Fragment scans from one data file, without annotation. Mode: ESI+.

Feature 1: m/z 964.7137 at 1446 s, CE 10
59.0443 26
115.0708 15
117.0864 71
175.1284 87
231.1551 5
233.1707 69
291.2128 40
349.2549 27
407.2966 20
465.3392 15
523.3815 11
581.4240 6
947.6866 14
964.7131 100

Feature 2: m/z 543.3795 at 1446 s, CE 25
59.0492 9
87.0441 2
89.0598 8
103.0754 16
104.1070 4
117.0911 1
133.0860 10
147.1016 9
177.1121 5
183.1744 1
184.0733 6
221.1384 1
227.2006 100
228.2039 12

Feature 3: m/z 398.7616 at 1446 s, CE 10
184.0733 1
271.1542 1
272.1575 1
313.2048 1
317.1787 1
319.1943 31
320.1977 6
337.2050 14
338.2084 2
360.2212 4
361.2243 1
398.7618 100

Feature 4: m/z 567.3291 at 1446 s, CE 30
104.1061 1
184.0727 5
233.0689 1
251.0796 1
277.0954 1
303.1112 1
523.2941 1
567.3294 100

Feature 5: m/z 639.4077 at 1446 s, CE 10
184.0734 1
639.4074 100

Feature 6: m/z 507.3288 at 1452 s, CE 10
506.3592 4
507.3287 100

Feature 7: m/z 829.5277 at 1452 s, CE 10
184.0705 4
829.5275 100

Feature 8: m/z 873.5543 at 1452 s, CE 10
872.6511 1
873.5541 100

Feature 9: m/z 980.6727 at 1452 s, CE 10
59.0491 6
103.0754 22
117.0909 4
133.0858 3
147.1016 15
161.1171 2
227.2005 99
228.2038 4
271.2269 4
315.2527 1
359.2791 9
403.3043 1
980.6723 100

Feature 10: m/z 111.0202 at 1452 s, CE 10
55.0543 2
69.0699 4
77.9989 10
78.9991 5
79.0179 3
82.0653 4
83.0493 4
87.0041 90
88.0043 100
96.0094 5
97.0096 59
99.0140 5
100.0110 13
111.0203 51

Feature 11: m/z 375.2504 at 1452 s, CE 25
249.1096 1
335.1670 2
375.2506 100

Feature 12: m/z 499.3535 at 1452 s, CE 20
59.0492 4
89.0598 3
95.0857 1
103.0755 10
104.1070 1
109.1013 1
133.0859 4
147.1016 6
177.1122 2
183.1745 2
184.0733 1
227.2007 100
228.2039 13
499.3513 5

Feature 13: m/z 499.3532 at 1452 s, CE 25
59.0492 8
87.0441 2
89.0598 9
95.0856 2
103.0754 16
104.1070 2
109.1012 2
117.0910 1
133.0860 10
147.1016 9
177.1121 4
183.1744 2
227.2006 100
228.2039 13

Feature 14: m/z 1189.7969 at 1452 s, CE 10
104.1074 8
184.0737 10
506.3596 2
524.3710 100
525.3748 9
538.3873 3
546.3537 4
666.4339 61
667.4380 7
753.5877 5
754.5917 2
769.5333 14
770.5374 3
1189.7965 76

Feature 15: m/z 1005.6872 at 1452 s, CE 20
86.0967 5
104.1073 14
146.9820 2
184.0735 100
185.0769 3
480.3453 1
482.3602 14
487.2798 9
488.2822 5
506.3602 3
524.3708 37
525.3744 6
546.3528 30
547.3564 23

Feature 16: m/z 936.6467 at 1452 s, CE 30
59.0491 14
87.0440 1
89.0597 3
103.0753 14
117.0909 1
133.0858 2
147.1015 2
227.2006 100
228.2037 7

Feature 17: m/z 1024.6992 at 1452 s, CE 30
59.0491 13
73.0647 1
87.0440 1
89.0597 4
103.0753 14
117.0909 2
133.0858 2
147.1014 2
184.0732 1
227.2005 100
228.2037 6

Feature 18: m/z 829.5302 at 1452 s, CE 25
73.0649 1
86.0966 4
89.0596 1
104.1071 1
146.9819 5
184.0734 2
625.5208 1
647.5013 10
771.4921 4
829.5288 100

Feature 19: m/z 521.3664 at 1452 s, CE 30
59.0491 12
87.0440 3
89.0597 13
103.0754 21
104.1070 23
133.0858 12
147.1015 8
177.1121 4
184.0733 50
227.2006 100
228.2038 12
264.2686 8
280.2634 3
502.4986 6

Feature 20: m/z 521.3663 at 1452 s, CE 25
59.0492 9
87.0441 2
89.0598 8
103.0754 16
104.1070 20
133.0860 9
147.1016 9
177.1121 4
184.0733 28
227.2006 100
228.2038 12
264.2686 5
502.4983 3
504.3445 2

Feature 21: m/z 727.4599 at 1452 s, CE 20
184.0721 11
337.2727 1
727.4597 100

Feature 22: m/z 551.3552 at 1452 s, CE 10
550.6287 2
551.3550 100
551.6303 1

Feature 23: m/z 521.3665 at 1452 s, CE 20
59.0492 4
89.0598 3
103.0754 10
104.1070 8
133.0860 3
147.1016 5
177.1121 2
183.1744 1
184.0734 13
227.2006 100
228.2038 13
264.2688 1
504.3451 1
521.3645 6

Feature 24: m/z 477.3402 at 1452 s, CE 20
59.0492 4
89.0598 4
95.0857 1
103.0755 10
109.1012 1
133.0860 5
147.1016 6
177.1121 2
183.1744 2
184.0735 1
221.1384 1
227.2007 100
228.2040 12

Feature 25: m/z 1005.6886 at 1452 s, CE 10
104.1071 3
184.0733 6
482.3601 2
524.3708 100
525.3735 13
546.3528 53
547.3563 38
548.3590 3

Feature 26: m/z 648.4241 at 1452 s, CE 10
184.0731 38
631.4378 1
648.4222 100

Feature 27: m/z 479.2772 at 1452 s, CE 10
71.0852 1
85.1009 1
461.3283 1
479.2769 100

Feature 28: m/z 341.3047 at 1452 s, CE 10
340.2906 1
340.3574 3
341.2672 1
341.3049 100
341.3597 1

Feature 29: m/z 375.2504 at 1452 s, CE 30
249.1095 2
335.1671 2
375.2505 100

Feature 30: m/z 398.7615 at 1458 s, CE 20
86.0965 3
184.0733 40
262.2529 12
263.2562 3
264.2688 7
271.1550 4
272.1575 7
313.2050 3
319.1943 100
320.1977 17
337.2049 45
338.2084 8
360.2210 12
398.7619 5

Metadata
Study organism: Homo sapiens
Title: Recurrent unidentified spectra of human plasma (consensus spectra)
